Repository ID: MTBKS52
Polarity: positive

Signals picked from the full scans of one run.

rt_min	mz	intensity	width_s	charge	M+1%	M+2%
8.41	115.968	2.2e1	21	-	-	-
8.41	149.960	9.1e0	4	-	-	-
8.43	201.014	3.6e1	6	-	-	-
8.43	313.911	5.1e0	3	-	-	-
8.46	149.953	8.1e0	3	-	-	-
8.46	153.015	7.1e0	5	-	-	-
8.46	159.971	1.8e1	7	-	-	-
8.47	171.992	1.1e1	5	-	-	-
8.48	182.989	4.2e1	9	-	-	-
8.49	241.891	1.9e1	2	-	-	-
8.50	100.511	2.0e1	18	-	-	-
8.50	143.967	1.7e1	6	-	-	-
8.50	113.015	8.1e0	7	-	-	-
8.50	110.519	7.1e0	4	-	-	-
8.51	139.987	2.5e1	5	-	-	-
8.51	137.991	6.1e0	5	-	-	-
8.51	171.150	5.1e0	5	-	-	-
8.55	101.507	5.1e0	3	-	-	-
8.56	101.066	5.1e0	5	-	-	-
8.57	117.966	9.1e0	6	-	-	-
8.57	166.985	7.1e0	3	-	-	-
8.57	153.004	5.1e0	6	-	-	-
8.58	201.014	3.8e1	6	-	-	-
8.60	111.985	2.7e1	9	-	-	-
8.60	241.891	2.2e1	4	-	-	-
8.61	143.964	1.4e1	4	-	-	-
8.61	182.193	5.1e0	5	-	-	-
8.63	112.520	9.1e0	9	-	-	-
8.63	102.095	2.4e1	13	-	-	-
8.63	140.957	5.1e0	4	-	-	-
8.64	241.896	1.6e1	6	-	-	-
8.64	111.524	1.4e1	21	-	-	-
8.64	102.033	6.1e0	5	-	-	-
8.64	130.007	6.1e0	6	-	-	-
8.65	159.972	1.2e1	5	-	-	-
8.68	242.896	7.8e0	5	-	-	-
8.68	208.947	5.1e0	6	-	-	-
8.69	186.961	3.6e1	4	-	-	-
8.69	142.964	9.2e0	6	-	-	-
8.69	149.956	8.1e0	10	-	-	-
8.72	157.999	1.3e1	4	-	-	-
8.74	117.960	1.1e1	4	-	-	-
8.75	171.993	1.6e1	10	-	-	-
8.75	165.988	8.1e0	4	-	-	-
8.76	114.974	1.1e1	6	-	-	-
8.76	112.969	1.1e1	4	-	-	-
8.76	102.012	6.1e0	2	-	-	-
8.76	126.961	6.1e0	5	-	-	-
8.78	111.520	1.9e1	10	-	-	-
8.79	155.001	4.1e1	11	-	-	-
8.80	115.970	2.3e1	4	-	-	-
8.80	171.996	1.2e1	3	-	-	-
8.80	100.015	8.1e0	5	-	-	-
8.80	114.018	6.1e0	3	-	-	-
8.83	185.987	1.9e1	7	-	-	-
8.84	110.021	3.2e1	24	-	-	-
8.84	113.014	6.1e0	4	-	-	-
8.86	102.014	7.1e0	5	-	-	-
8.86	110.520	5.1e0	7	-	-	-
8.87	186.964	3.9e1	8	-	-	-
8.87	241.890	1.7e1	8	-	-	-
8.87	101.075	7.1e0	3	-	-	-
8.88	142.965	1.4e1	10	-	-	-
8.88	110.516	5.1e0	4	-	-	-
8.89	124.961	5.1e0	5	-	-	-
8.90	100.511	2.9e1	39	-	-	-
8.90	101.509	5.4e0	5	-	-	-
8.92	100.014	8.1e0	4	-	-	-
8.92	101.011	5.1e0	5	-	-	-
8.93	159.973	1.4e1	5	-	-	-
8.93	223.999	1.1e1	5	-	-	-
8.95	102.094	2.5e1	17	-	-	-
8.95	112.968	1.3e1	6	-	-	-
8.95	113.019	1.1e1	6	-	-	-
8.95	112.514	8.1e0	6	-	-	-
8.95	110.525	6.1e0	3	-	-	-
8.96	111.987	2.5e1	10	-	-	-
8.96	143.964	1.6e1	4	-	-	-
8.97	183.984	7.4e0	4	-	-	-
8.98	172.000	1.0e1	5	-	-	-
8.98	427.126	6.1e0	3	-	-	-
8.98	127.965	5.1e0	3	-	-	-
8.99	105.072	4.4e1	6	-	-	-
8.99	241.886	1.6e1	4	-	-	-
8.99	159.964	9.1e0	5	-	-	-
9.00	486.096	2.5e1	3	-	-	-
9.00	369.177	1.2e1	3	-	-	-
9.00	112.522	9.6e0	8	-	-	-
9.00	468.234	7.1e0	4	-	-	-
9.01	143.045	6.1e0	4	-	-	-
9.01	247.019	5.1e0	4	-	-	-
9.01	404.209	4.1e1	4	-	-	-
9.02	790.391	1.5e1	3	-	-	-
9.02	386.197	7.1e0	4	-	-	-
9.03	201.008	3.2e1	4	-	-	-
9.03	115.967	2.2e1	17	-	-	-
9.03	142.966	1.2e1	3	-	-	-
9.03	137.992	6.9e0	5	-	-	-
9.04	121.071	3.4e1	3	-	-	-
9.04	267.130	3.3e1	8	-	-	-
9.04	165.987	1.2e1	3	-	-	-
9.05	487.103	1.7e1	5	-	-	-
9.05	169.978	1.6e1	6	-	-	-
9.05	122.065	6.6e0	2	-	-	-
9.06	130.968	4.1e1	9	-	-	-
9.06	101.084	5.1e0	3	-	-	-
9.06	139.991	3.1e1	6	-	-	-
9.06	795.326	6.1e0	3	-	-	-
9.07	110.022	3.7e1	6	-	-	-
9.07	419.223	3.0e1	5	-	-	-
9.07	100.010	9.1e0	3	-	-	-
9.07	102.029	5.1e0	4	-	-	-
9.08	121.066	3.3e1	5	-	-	-
9.08	171.997	1.1e1	3	-	-	-
9.08	208.945	5.1e0	5	-	-	-
9.10	101.012	6.1e0	3	-	-	-
9.12	201.011	4.2e1	6	-	-	-
9.12	155.002	4.1e1	6	-	-	-
9.12	474.260	3.9e1	3	1	44	-
9.12	184.986	1.8e1	6	-	-	-
9.12	154.999	4.3e1	14	-	-	-
9.12	100.016	8.9e0	6	-	-	-
9.12	102.010	5.1e0	5	-	-	-
9.13	102.091	1.6e1	3	-	-	-
9.14	405.206	9.0e0	4	-	-	-
9.14	130.011	7.1e0	4	-	-	-
9.14	101.510	5.8e0	3	-	-	-
9.15	467.222	1.2e1	5	-	-	-
9.17	111.522	2.0e1	17	-	-	-
9.17	107.071	6.1e0	4	-	-	-
9.17	169.981	1.2e1	4	-	-	-
9.17	149.962	6.1e0	7	-	-	-
9.18	111.982	2.3e1	9	-	-	-
9.19	186.963	3.4e1	3	-	-	-
9.19	110.022	3.1e1	18	-	-	-
9.19	486.097	1.5e1	4	-	-	-
9.20	182.988	3.6e1	17	-	-	-
9.22	404.209	2.3e1	7	-	-	-
9.22	112.522	1.0e1	9	-	-	-
9.23	147.968	6.2e0	3	-	-	-
9.23	140.991	1.0e1	5	-	-	-
9.23	130.006	8.1e0	3	-	-	-
9.23	366.043	6.1e0	4	-	-	-
9.24	142.968	8.6e0	5	-	-	-
9.25	121.067	2.1e1	7	-	-	-
9.26	409.168	3.7e1	4	1	38	-
9.26	419.228	2.6e1	3	-	-	-
9.26	184.990	1.8e1	5	-	-	-
9.26	112.960	1.0e1	10	-	-	-
9.26	153.012	6.1e0	4	-	-	-
9.26	144.995	5.1e0	5	-	-	-
9.26	149.027	5.1e0	6	-	-	-
9.26	109.023	5.1e0	5	-	-	-
9.27	121.070	2.5e1	4	-	-	-
9.27	165.990	9.5e0	4	-	-	-
9.28	102.096	2.3e1	6	-	-	-
9.28	466.223	2.3e1	3	-	-	-
9.30	130.010	6.1e0	3	-	-	-
9.31	112.966	1.3e1	5	-	-	-
9.31	187.986	5.1e0	4	-	-	-
9.32	185.994	1.3e1	4	-	-	-
9.33	145.932	1.2e1	3	-	-	-
9.34	102.093	2.0e1	3	-	-	-
9.34	171.993	1.4e1	3	-	-	-
9.34	313.912	7.1e0	5	-	-	-
9.35	113.015	1.1e1	13	-	-	-
9.36	201.013	3.9e1	18	-	-	-
9.36	115.969	2.5e1	13	-	-	-
9.38	110.021	3.1e1	19	-	-	-
9.38	139.981	2.8e1	4	-	-	-
9.41	153.970	5.1e0	5	-	-	-
9.44	128.955	4.4e1	22	-	-	-
9.44	143.966	1.9e1	4	-	-	-
9.45	140.998	1.2e1	5	-	-	-
9.45	112.519	1.1e1	7	-	-	-
9.45	184.988	2.1e1	6	-	-	-
9.46	243.882	7.1e0	4	-	-	-
9.47	100.510	2.2e1	6	-	-	-
9.47	142.960	1.1e1	5	-	-	-
9.47	113.021	7.1e0	4	-	-	-
9.48	102.093	1.9e1	21	-	-	-
9.48	139.962	9.4e0	4	-	-	-
9.50	185.990	1.8e1	5	-	-	-
9.50	110.519	7.1e0	6	-	-	-
9.50	303.877	7.1e0	4	-	-	-
9.51	111.981	1.6e1	4	-	-	-
9.52	184.985	1.6e1	6	-	-	-
9.52	125.976	8.1e0	3	-	-	-
9.53	182.982	3.9e1	5	-	-	-
9.55	111.523	2.1e1	19	-	-	-
9.56	145.956	2.1e1	5	-	-	-
9.56	113.018	1.4e1	5	-	-	-
9.56	140.961	7.1e0	5	-	-	-
9.57	128.950	4.0e1	8	-	-	-
9.57	184.994	1.8e1	6	-	-	-
9.57	159.973	1.5e1	7	-	-	-
9.59	111.986	1.8e1	4	-	-	-
9.59	102.135	8.1e0	3	-	-	-
9.60	154.999	3.7e1	3	-	-	-
9.60	171.992	9.1e0	8	-	-	-
9.61	171.999	1.2e1	4	-	-	-
9.61	130.971	3.7e1	31	-	-	-
9.62	141.000	1.2e1	5	-	-	-
9.63	156.007	7.1e0	3	-	-	-
9.64	201.013	3.4e1	5	-	-	-
9.64	112.523	1.2e1	7	-	-	-
9.66	117.964	1.2e1	5	-	-	-
9.67	169.977	2.3e1	8	-	-	-
9.67	142.966	1.2e1	8	-	-	-
9.67	282.910	5.1e0	4	-	-	-
9.67	102.033	5.1e0	5	-	-	-
9.68	115.968	2.3e1	11	-	-	-
9.68	110.524	7.1e0	8	-	-	-
9.69	154.997	3.4e1	4	-	-	-
9.69	155.974	5.1e0	4	-	-	-
9.69	101.070	5.1e0	3	-	-	-
9.70	114.974	1.0e1	4	-	-	-
9.71	110.020	3.6e1	26	-	-	-
9.71	137.974	4.6e0	6	-	-	-
9.72	144.995	6.2e0	4	-	-	-
9.72	138.979	6.1e0	3	-	-	-
9.72	201.013	3.6e1	11	-	-	-
9.72	111.524	1.7e1	5	-	-	-
9.73	184.987	1.9e1	3	-	-	-
9.74	101.511	6.1e0	9	-	-	-
9.77	159.970	1.1e1	5	-	-	-
9.77	142.965	9.1e0	6	-	-	-
9.77	100.009	9.1e0	3	-	-	-
9.78	186.960	3.6e1	3	-	-	-
9.78	185.987	1.7e1	5	-	-	-
9.78	171.991	1.2e1	6	-	-	-
9.78	102.016	5.6e0	5	-	-	-
9.78	137.995	7.1e0	4	-	-	-
9.79	143.965	2.3e1	9	-	-	-
9.81	241.891	1.8e1	7	-	-	-
9.82	182.986	3.6e1	11	-	-	-
9.82	113.017	1.2e1	6	-	-	-
9.83	184.986	2.0e1	4	-	-	-
9.83	139.961	9.1e0	5	-	-	-
9.84	101.013	5.1e0	3	-	-	-
9.85	111.521	1.5e1	7	-	-	-
9.85	114.967	8.0e0	3	-	-	-
9.85	155.999	7.1e0	3	-	-	-
9.86	139.992	2.5e1	7	-	-	-
9.86	143.961	1.2e1	4	-	-	-
9.87	111.987	1.6e1	5	-	-	-
9.87	102.126	5.3e0	3	-	-	-
9.89	145.960	1.0e1	4	-	-	-
9.89	144.990	5.1e0	7	-	-	-
9.89	100.511	3.1e1	23	-	-	-
9.90	111.984	1.8e1	3	-	-	-
9.91	115.971	2.2e1	5	-	-	-
9.91	102.091	1.3e1	3	-	-	-
9.92	141.004	1.0e1	3	-	-	-
9.92	110.524	5.1e0	3	-	-	-
9.93	130.970	3.4e1	18	-	-	-
9.93	142.962	1.0e1	6	-	-	-
9.93	165.990	9.1e0	6	-	-	-
9.94	137.989	1.0e1	5	-	-	-
9.94	100.958	5.1e0	4	-	-	-
9.96	142.992	7.1e0	4	-	-	-
9.97	115.968	2.4e1	9	-	-	-
9.97	114.012	6.0e0	4	-	-	-
9.98	102.096	1.8e1	5	-	-	-
9.98	112.964	1.3e1	6	-	-	-
9.99	139.992	2.7e1	5	-	-	-
10.00	182.990	3.5e1	8	-	-	-
10.01	114.967	8.1e0	5	-	-	-
10.02	183.999	1.2e1	3	-	-	-
10.02	169.978	1.1e1	10	-	-	-
10.03	102.128	6.1e0	8	-	-	-
10.04	110.023	3.2e1	9	-	-	-
10.05	241.890	1.9e1	10	-	-	-
10.05	110.520	9.1e0	4	-	-	-
10.05	100.512	2.7e1	6	-	-	-
10.05	102.093	2.0e1	5	-	-	-
10.05	111.984	1.9e1	5	-	-	-
10.05	140.999	1.4e1	7	-	-	-
10.05	102.031	5.1e0	5	-	-	-
10.05	101.507	4.8e0	5	-	-	-
10.06	100.013	8.1e0	6	-	-	-
10.07	186.963	3.0e1	4	-	-	-
10.08	102.098	1.5e1	4	-	-	-
10.08	159.960	9.4e0	4	-	-	-
10.09	145.964	1.3e1	5	-	-	-
10.10	158.007	1.1e1	6	-	-	-
10.10	165.984	7.1e0	3	-	-	-
10.10	156.975	6.9e0	3	-	-	-
10.11	111.524	1.9e1	12	-	-	-
10.11	145.935	1.1e1	7	-	-	-
10.12	172.000	9.3e0	6	-	-	-
10.13	694.391	1.6e1	3	-	-	-
10.14	140.994	8.1e0	5	-	-	-
10.14	117.962	7.1e0	5	-	-	-
10.14	111.116	6.1e0	4	-	-	-
10.15	346.312	1.8e1	4	-	-	-
10.15	660.362	9.1e0	5	-	-	-
10.15	381.266	7.1e0	5	-	-	-
10.16	186.966	3.6e1	6	-	-	-
10.16	128.955	3.3e1	11	-	-	-
10.16	695.419	1.3e1	7	-	-	-
10.16	659.368	3.0e1	11	1	34	-
10.16	139.996	2.1e1	3	-	-	-
10.16	731.280	1.9e1	3	1	47	-
10.16	354.287	1.4e1	4	-	-	-
10.16	236.950	6.1e0	7	-	-	-
10.16	125.974	5.1e0	6	-	-	-
10.17	694.406	3.6e1	9	-	-	-
10.17	115.965	2.1e1	5	-	-	-
10.17	367.149	2.1e1	5	-	-	-
10.17	731.303	1.4e1	4	-	-	-
10.18	497.306	3.1e1	7	-	-	-
10.18	112.519	1.3e1	4	-	-	-
10.19	143.962	2.1e1	3	-	-	-
10.20	159.974	1.2e1	4	-	-	-
10.20	415.211	1.0e1	6	-	-	-
10.20	102.131	6.1e0	6	-	-	-
10.21	730.289	2.8e1	6	-	-	-
10.21	700.364	8.1e0	3	-	-	-
10.22	261.230	1.6e1	6	-	-	-
10.24	111.522	2.0e1	14	-	-	-
10.24	731.297	1.9e1	3	-	-	-
10.24	113.019	1.2e1	18	-	-	-
10.24	159.970	1.0e1	5	-	-	-
10.25	128.958	3.6e1	6	-	-	-
10.25	660.365	1.2e1	5	-	-	-
10.25	110.524	5.1e0	7	-	-	-
10.27	497.315	3.1e1	5	-	-	-
10.27	700.346	8.9e0	3	-	-	-
10.27	110.021	3.7e1	15	-	-	-
10.27	243.890	1.1e1	7	-	-	-
10.28	182.982	3.5e1	4	-	-	-
10.28	186.971	3.1e1	3	-	-	-
10.28	140.959	6.3e0	7	-	-	-
10.29	100.510	2.9e1	32	-	-	-
10.29	107.069	6.1e0	4	-	-	-
10.29	223.987	6.1e0	4	-	-	-
10.30	154.995	3.7e1	4	-	-	-
10.30	101.070	9.1e0	8	-	-	-
10.31	520.279	3.6e1	4	-	-	-
10.32	184.985	2.3e1	6	-	-	-
10.33	201.014	2.8e1	6	-	-	-
10.33	112.523	9.1e0	7	-	-	-
10.35	191.193	5.1e0	5	-	-	-
10.36	130.969	2.6e1	31	-	-	-
10.36	155.006	2.2e1	6	-	-	-
10.36	184.988	2.0e1	8	-	-	-
10.36	172.006	9.1e0	6	-	-	-
10.37	139.991	2.9e1	7	-	-	-
10.37	497.315	1.6e1	3	-	-	-
10.37	110.522	6.1e0	6	-	-	-
10.38	182.988	3.2e1	5	-	-	-
10.38	100.011	7.1e0	3	-	-	-
10.38	111.521	1.9e1	6	-	-	-
10.38	112.961	9.6e0	11	-	-	-
10.38	102.011	5.1e0	6	-	-	-
10.39	201.012	3.0e1	8	-	-	-
10.39	258.892	1.6e1	5	-	-	-
10.39	117.961	8.1e0	6	-	-	-
10.39	124.962	6.4e0	4	-	-	-
10.39	138.987	5.9e0	4	-	-	-
10.40	113.018	1.3e1	3	-	-	-
10.40	492.286	8.1e0	7	-	-	-
10.41	110.021	3.8e1	39	-	-	-
10.41	128.956	3.3e1	20	-	-	-
10.41	141.003	1.2e1	6	-	-	-
10.41	282.903	5.1e0	3	-	-	-
10.41	183.994	5.1e0	7	-	-	-
10.42	367.147	3.0e1	6	-	-	-
10.42	159.972	1.0e1	6	-	-	-
10.42	153.996	7.1e0	5	-	-	-
10.43	659.358	2.4e1	7	-	-	-
10.43	143.962	2.1e1	4	-	-	-
10.43	515.329	1.6e1	7	-	-	-
10.43	452.250	9.1e0	5	-	-	-
10.43	101.011	7.1e0	4	-	-	-
10.44	261.223	2.9e1	5	-	-	-
10.44	366.148	2.0e1	6	-	-	-
10.44	729.311	5.1e0	4	-	-	-
10.45	354.280	3.4e1	6	-	-	-
10.45	117.964	1.1e1	3	-	-	-
10.46	731.293	3.6e1	9	-	-	-
10.46	182.984	3.1e1	5	-	-	-
10.46	112.519	1.4e1	5	-	-	-
10.48	699.354	4.5e1	9	1	59	-
10.48	145.957	1.1e1	4	-	-	-
10.48	142.966	9.2e0	3	-	-	-
10.48	171.987	5.1e0	5	-	-	-
10.49	111.523	2.4e1	17	-	-	-
10.49	492.267	9.7e0	4	-	-	-
10.49	733.299	7.1e0	4	-	-	-
10.49	101.510	6.1e0	8	-	-	-
10.49	477.294	2.3e1	2	-	-	-
10.50	497.322	2.8e1	4	-	-	-
10.50	515.329	1.6e1	7	-	-	-
10.50	169.980	1.5e1	9	-	-	-
10.52	110.521	5.1e0	6	-	-	-
10.53	335.259	3.9e1	9	-	-	-
10.54	477.286	2.8e1	3	-	-	-
10.55	139.991	3.2e1	9	-	-	-
